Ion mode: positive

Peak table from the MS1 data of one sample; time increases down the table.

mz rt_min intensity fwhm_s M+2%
326.873 16.74 1.8e1 4 -
469.926 16.74 1.7e1 4 -
616.568 16.74 5.5e1 9 -
631.590 16.74 4.1e1 13 -
533.475 16.74 3.1e1 10 -
696.660 16.74 3.0e1 4 -
304.972 16.74 2.4e1 5 -
355.271 16.74 1.6e1 9 -
590.551 16.75 6.2e1 5 -
624.630 16.75 5.8e1 7 -
689.672 16.75 2.6e1 5 -
656.599 16.76 3.5e1 8 -
686.645 16.76 3.4e1 7 -
553.551 16.76 3.0e1 7 -
538.529 16.77 5.5e1 13 -
600.533 16.77 3.4e1 5 -
563.522 16.77 2.9e1 5 -
663.666 16.77 2.9e1 5 -
675.647 16.77 2.8e1 5 -
561.513 16.77 2.8e1 6 -
511.496 16.77 1.9e1 4 -
564.541 16.78 6.8e1 21 -
391.284 16.78 6.0e1 10 -
617.580 16.78 3.4e1 6 -
691.678 16.78 3.3e1 3 -
599.518 16.78 2.8e1 8 -
338.339 16.78 1.9e1 6 -
538.163 16.79 5.5e1 5 -
716.694 16.79 3.2e1 3 -
522.495 16.79 3.2e1 12 -
696.637 16.79 2.7e1 3 -
182.191 16.79 2.2e1 3 -
469.919 16.79 2.1e1 14 -
498.502 16.79 1.8e1 9 -
645.598 16.79 4.3e1 9 -
542.113 16.79 4.0e1 5 -
548.510 16.79 3.8e1 4 -
529.370 16.79 1.7e1 5 -
609.598 16.80 4.2e1 8 -
543.110 16.80 2.8e1 4 -
657.602 16.80 2.4e1 8 -
585.604 16.80 1.3e1 3 -
630.585 16.81 4.9e1 14 -
605.577 16.81 4.2e1 6 -
534.495 16.81 3.9e1 5 -
229.140 16.81 3.4e1 12 -
576.539 16.82 5.3e1 8 -
524.505 16.82 4.9e1 11 -
628.570 16.82 3.8e1 13 -
659.622 16.82 3.2e1 3 -
590.554 16.83 5.5e1 5 -
607.580 16.83 4.9e1 6 -
532.473 16.83 3.5e1 9 -
542.555 16.83 2.3e1 3 -
545.474 16.83 2.2e1 7 -
103.956 16.83 2.2e1 5 -
541.541 16.83 2.2e1 6 -
689.539 16.83 1.5e1 4 -
550.186 16.83 1.4e1 4 -
581.574 16.84 4.9e1 21 -
621.611 16.84 4.2e1 4 -
601.538 16.84 3.5e1 8 -
146.982 16.84 3.2e1 11 -
676.661 16.84 5.0e1 5 -
595.595 16.84 4.1e1 6 -
631.577 16.84 4.0e1 5 -
547.485 16.84 3.2e1 6 -
625.521 16.84 2.2e1 10 -
525.524 16.84 2.1e1 4 -
742.688 16.84 1.9e1 3 -
559.375 16.84 1.5e1 4 -
428.288 16.84 1.4e1 5 -
621.599 16.85 5.3e1 11 -
603.549 16.85 4.6e1 5 -
215.123 16.85 3.8e1 8 -
563.522 16.85 3.6e1 8 -
714.674 16.85 3.3e1 4 -
102.126 16.85 2.9e1 38 -
587.518 16.85 2.8e1 6 -
498.495 16.85 2.5e1 19 -
664.665 16.86 6.8e1 16 -
536.514 16.86 4.5e1 11 -
655.581 16.86 2.8e1 5 -
480.454 16.86 2.0e1 11 -
666.565 16.86 1.7e1 2 -
136.023 16.86 1.4e1 6 -
565.542 16.87 3.5e1 18 -
600.547 16.87 3.4e1 7 -
661.617 16.87 3.2e1 5 -
682.621 16.87 2.9e1 4 -
186.151 16.87 1.7e1 6 -
331.209 16.87 1.6e1 5 -
197.973 16.87 1.5e1 8 -
124.086 16.87 1.3e1 3 -
688.658 16.88 4.6e1 7 -
617.570 16.88 3.8e1 8 -
577.538 16.88 3.8e1 15 -
551.521 16.88 3.3e1 11 -
182.189 16.88 3.0e1 9 -
677.685 16.88 2.2e1 6 -
613.534 16.88 2.1e1 4 -
301.145 16.88 1.9e1 3 -
633.602 16.89 5.7e1 14 -
574.525 16.89 4.4e1 18 -
588.532 16.89 4.2e1 4 -
510.498 16.89 3.4e1 32 -
597.606 16.89 2.8e1 6 -
527.535 16.89 2.1e1 14 -
671.628 16.89 1.8e1 5 -
647.620 16.90 4.6e1 16 -
645.595 16.90 3.5e1 4 -
611.621 16.90 3.5e1 3 -
304.974 16.90 2.6e1 12 -
724.661 16.90 2.3e1 6 -
490.421 16.90 1.8e1 5 -
576.534 16.90 6.2e1 4 -
630.590 16.90 6.1e1 7 -
619.586 16.90 4.7e1 7 -
560.513 16.90 4.1e1 12 -
720.710 16.90 3.3e1 5 -
706.713 16.90 3.3e1 7 -
494.468 16.90 2.4e1 4 -
471.327 16.90 1.9e1 6 -
765.465 16.90 1.4e1 6 -
662.648 16.91 6.5e1 15 -
674.638 16.91 5.5e1 8 -
658.609 16.91 4.9e1 9 -
158.962 16.91 4.5e1 10 -
595.584 16.91 4.2e1 4 -
700.650 16.91 3.4e1 4 -
567.558 16.91 3.4e1 6 -
229.143 16.91 2.9e1 6 -
443.324 16.91 2.3e1 10 -
521.481 16.91 2.2e1 6 -
555.451 16.91 1.9e1 3 -
616.567 16.92 6.1e1 11 -
562.528 16.92 5.9e1 17 -
591.548 16.92 4.3e1 7 -
716.690 16.92 3.7e1 11 -
625.639 16.92 3.7e1 9 -
601.532 16.92 3.4e1 3 -
553.546 16.92 3.2e1 5 -
549.514 16.92 2.9e1 7 -
621.418 16.92 2.8e1 7 -
573.509 16.92 2.8e1 3 -
610.620 16.93 5.8e1 8 -
273.165 16.93 4.8e1 11 -
427.280 16.93 4.5e1 3 -
668.615 16.93 3.6e1 5 -
520.475 16.93 2.7e1 7 -
597.623 16.93 2.3e1 3 -
484.481 16.93 2.0e1 9 -
399.298 16.93 1.9e1 4 -
401.934 16.93 1.8e1 7 -
149.022 16.93 1.6e1 3 -
566.889 16.93 1.6e1 6 -
102.093 16.93 1.4e1 5 -
618.593 16.94 6.6e1 8 -
605.567 16.94 5.0e1 21 -
550.523 16.94 4.7e1 5 -
591.560 16.94 4.2e1 8 -
526.522 16.94 3.8e1 5 -
572.514 16.94 2.8e1 3 -
362.929 16.94 2.1e1 14 -
498.503 16.94 2.1e1 7 -
533.484 16.94 1.8e1 3 -
583.475 16.94 1.7e1 4 -
498.895 16.94 1.4e1 7 -
550.531 16.95 5.4e1 10 -
661.642 16.95 3.3e1 4 -
561.511 16.95 2.8e1 7 -
605.893 16.95 1.6e1 8 -
624.637 16.95 5.9e1 10 -
588.541 16.95 5.4e1 9 -
952.588 16.95 3.9e1 3 -
522.487 16.95 3.8e1 6 -
563.532 16.95 2.8e1 3 -
532.480 16.95 2.6e1 4 -
931.498 16.95 2.1e1 4 -
542.554 16.95 1.8e1 5 -
441.298 16.96 5.8e1 17 -
102.125 16.96 2.4e1 5 -
541.539 16.96 2.2e1 6 -
170.094 16.96 1.6e1 4 -
717.717 16.96 1.5e1 5 -
564.550 16.97 5.9e1 5 -
569.577 16.97 2.6e1 4 -
615.553 16.98 2.8e1 5 -
570.584 16.98 2.6e1 9 -
821.541 16.98 2.6e1 3 -
611.506 16.98 2.2e1 9 -
567.345 16.98 1.7e1 7 -
303.302 16.99 6.1e1 4 -
600.532 16.99 3.2e1 3 -
975.558 16.99 2.6e1 3 -
304.306 16.99 2.5e1 3 -
967.529 16.99 2.0e1 8 -
535.486 16.99 2.0e1 5 -
284.180 17.00 5.9e1 3 -
175.149 17.00 3.2e1 3 -
268.260 17.00 3.1e1 4 -
211.167 17.00 2.9e1 3 -
572.506 17.00 2.3e1 5 -
653.558 17.00 2.0e1 5 -
313.331 17.01 4.1e1 4 -
193.155 17.01 3.2e1 4 -
702.692 17.01 3.0e1 6 -
529.427 17.01 1.5e1 4 -
229.201 17.01 2.8e1 4 -
627.542 17.01 2.7e1 5 -
544.477 17.01 1.9e1 4 -
593.414 17.02 4.9e1 4 -
158.962 17.02 3.9e1 5 -
672.630 17.02 3.8e1 4 -
637.530 17.02 2.7e1 4 -
146.982 17.02 2.7e1 8 -
1027.558 17.03 5.5e1 6 -
399.308 17.03 2.3e1 6 -
976.542 17.03 1.5e1 5 -
1007.555 17.03 1.4e1 4 -
630.593 17.04 5.5e1 5 -
304.970 17.04 2.2e1 5 -
315.174 17.04 1.3e1 4 -
581.570 17.05 5.2e1 9 -
534.494 17.05 3.8e1 6 -
555.562 17.05 3.6e1 12 -
656.603 17.05 3.6e1 11 -
525.512 17.05 2.7e1 14 -
498.495 17.05 2.6e1 3 -
542.566 17.05 2.0e1 6 -
217.099 17.05 1.8e1 7 -
579.551 17.06 5.9e1 5 -
635.622 17.06 5.9e1 29 -
512.513 17.06 3.7e1 14 -
414.260 17.06 2.2e1 5 -
916.447 17.06 2.1e1 7 -
621.611 17.06 5.9e1 5 -
595.587 17.06 5.3e1 6 -
600.543 17.06 4.8e1 13 -
700.665 17.06 4.3e1 5 -
556.569 17.06 3.9e1 10 -
575.523 17.06 3.8e1 6 -
670.619 17.06 3.1e1 7 -
427.287 17.06 3.0e1 4 -
535.492 17.06 2.9e1 4 -
691.688 17.06 2.8e1 4 -
573.502 17.06 2.6e1 4 -
487.353 17.06 2.6e1 6 -
929.542 17.06 1.8e1 3 -
831.601 17.06 1.7e1 3 -
594.410 17.06 1.5e1 5 -
563.519 17.07 5.1e1 4 -
574.521 17.07 4.7e1 5 -
613.517 17.07 4.4e1 3 -
549.508 17.07 4.1e1 10 -
641.570 17.07 3.6e1 8 -
570.480 17.07 3.0e1 3 -
547.498 17.07 2.5e1 5 -
756.717 17.07 1.7e1 7 -
562.530 17.08 6.3e1 10 -
628.568 17.08 5.6e1 9 -
894.481 17.08 4.2e1 9 -
368.388 17.08 3.8e1 5 -
401.929 17.08 2.9e1 3 -
545.481 17.08 2.5e1 11 -
492.436 17.08 2.1e1 4 -
518.467 17.08 2.1e1 7 -
509.484 17.08 2.0e1 7 -
486.498 17.08 1.5e1 6 -
197.978 17.08 1.4e1 5 -
591.552 17.09 5.2e1 6 -
526.522 17.09 4.3e1 3 -
561.501 17.09 3.8e1 6 -
734.708 17.09 3.6e1 4 -
673.631 17.09 3.2e1 3 -
715.689 17.09 2.3e1 3 -
519.460 17.09 2.2e1 8 -
124.085 17.09 1.3e1 6 -
642.581 17.10 6.0e1 19 -
560.509 17.10 4.6e1 4 -
464.397 17.10 3.1e1 5 -
695.491 17.10 2.7e1 5 -
860.584 17.10 2.5e1 4 -
414.266 17.10 2.1e1 6 -
493.441 17.10 1.7e1 9 -
581.578 17.11 6.0e1 8 -
420.321 17.11 6.0e1 7 -
593.570 17.11 5.9e1 17 -
623.616 17.11 5.6e1 8 -
694.497 17.11 4.7e1 6 -
551.533 17.11 4.2e1 3 -
696.654 17.11 4.1e1 3 -
583.589 17.11 3.9e1 13 -
707.709 17.11 3.6e1 8 -
730.698 17.11 3.5e1 10 -
669.600 17.11 3.1e1 8 -
498.487 17.11 2.1e1 7 -
530.832 17.11 1.9e1 7 -
555.434 17.11 1.5e1 4 -
688.660 17.12 6.5e1 10 -
570.590 17.12 4.1e1 7 -
747.522 17.12 3.4e1 8 -
547.489 17.12 2.8e1 5 -
666.671 17.12 5.5e1 5 -
853.458 17.12 4.0e1 6 -
742.500 17.12 3.6e1 4 -
523.487 17.12 2.8e1 8 -
685.637 17.12 2.7e1 6 -
355.274 17.12 2.4e1 6 -
102.089 17.12 2.0e1 8 -
617.564 17.13 5.4e1 15 -
700.657 17.13 5.2e1 13 -
420.315 17.13 5.2e1 5 -
643.573 17.13 4.6e1 6 -
665.670 17.13 3.5e1 5 -
683.621 17.13 2.5e1 5 -
516.439 17.13 1.4e1 5 -
680.665 17.14 6.1e1 4 -
684.196 17.14 4.8e1 5 -
399.303 17.14 4.3e1 6 -
686.203 17.14 2.7e1 7 -
685.625 17.14 2.6e1 11 -
766.730 17.14 2.5e1 7 -
658.615 17.15 6.3e1 13 -
645.598 17.15 5.4e1 3 -
657.604 17.15 4.3e1 10 -
613.534 17.15 3.8e1 5 -
641.576 17.15 3.8e1 3 -
732.715 17.15 3.2e1 6 -
304.294 17.15 1.9e1 9 -
699.219 17.15 1.9e1 6 -
588.539 17.16 6.7e1 9 -
630.584 17.16 6.6e1 7 -
554.554 17.16 6.3e1 9 -
633.603 17.16 5.4e1 8 -
615.545 17.16 5.4e1 8 -
686.641 17.16 5.3e1 3 -
575.531 17.16 4.2e1 8 -
557.483 17.16 2.7e1 12 -
494.465 17.16 2.5e1 4 -
605.889 17.16 1.8e1 3 -
450.373 17.16 1.4e1 4 -
524.516 17.17 5.3e1 6 -
573.494 17.17 3.6e1 4 -
498.497 17.17 3.3e1 8 -
693.709 17.17 3.3e1 6 -
501.392 17.17 1.8e1 4 -
609.609 17.17 6.3e1 14 -
663.652 17.17 5.2e1 8 -
661.641 17.17 4.9e1 12 -
556.568 17.17 3.7e1 6 -
587.527 17.17 3.6e1 5 -
699.655 17.17 3.1e1 6 -
480.453 17.17 2.6e1 4 -
498.904 17.17 2.5e1 6 -
713.659 17.17 1.7e1 5 -
702.673 17.18 5.9e1 10 -
577.541 17.18 5.2e1 33 -
565.537 17.18 5.2e1 14 -
859.615 17.18 5.1e1 5 -
686.650 17.18 5.0e1 4 -
600.537 17.18 4.9e1 5 -
659.613 17.18 4.6e1 6 -
707.696 17.18 4.4e1 5 -
553.544 17.18 4.3e1 12 -
586.527 17.18 4.1e1 13 -
569.576 17.18 3.9e1 7 -
362.925 17.18 3.9e1 8 -
640.562 17.18 3.4e1 4 -
860.595 17.18 3.2e1 6 -
653.564 17.18 3.0e1 3 -
304.972 17.18 3.0e1 4 -
685.201 17.18 2.8e1 7 -
570.481 17.18 2.6e1 3 -
527.534 17.18 2.4e1 16 -
529.431 17.18 2.0e1 7 -
560.515 17.19 5.8e1 9 -
655.591 17.19 4.1e1 8 -
508.478 17.19 4.1e1 17 -
643.588 17.19 3.6e1 6 -
572.501 17.19 3.4e1 3 -
715.666 17.19 3.3e1 6 -
612.638 17.19 3.2e1 4 -
681.597 17.19 2.8e1 7 -
738.697 17.19 2.8e1 3 -
585.504 17.19 2.7e1 4 -
676.650 17.20 6.7e1 3 -
637.637 17.20 5.7e1 9 -
601.539 17.20 4.6e1 14 -
716.681 17.20 4.1e1 3 -
512.506 17.20 3.8e1 5 -
547.496 17.20 2.7e1 4 -
186.147 17.20 2.2e1 7 -
391.284 17.20 2.0e1 4 -
497.479 17.20 2.0e1 7 -
672.628 17.21 5.8e1 9 -
581.566 17.21 5.4e1 3 -
597.605 17.21 4.6e1 19 -
615.556 17.21 4.5e1 8 -
556.579 17.21 4.1e1 9 -
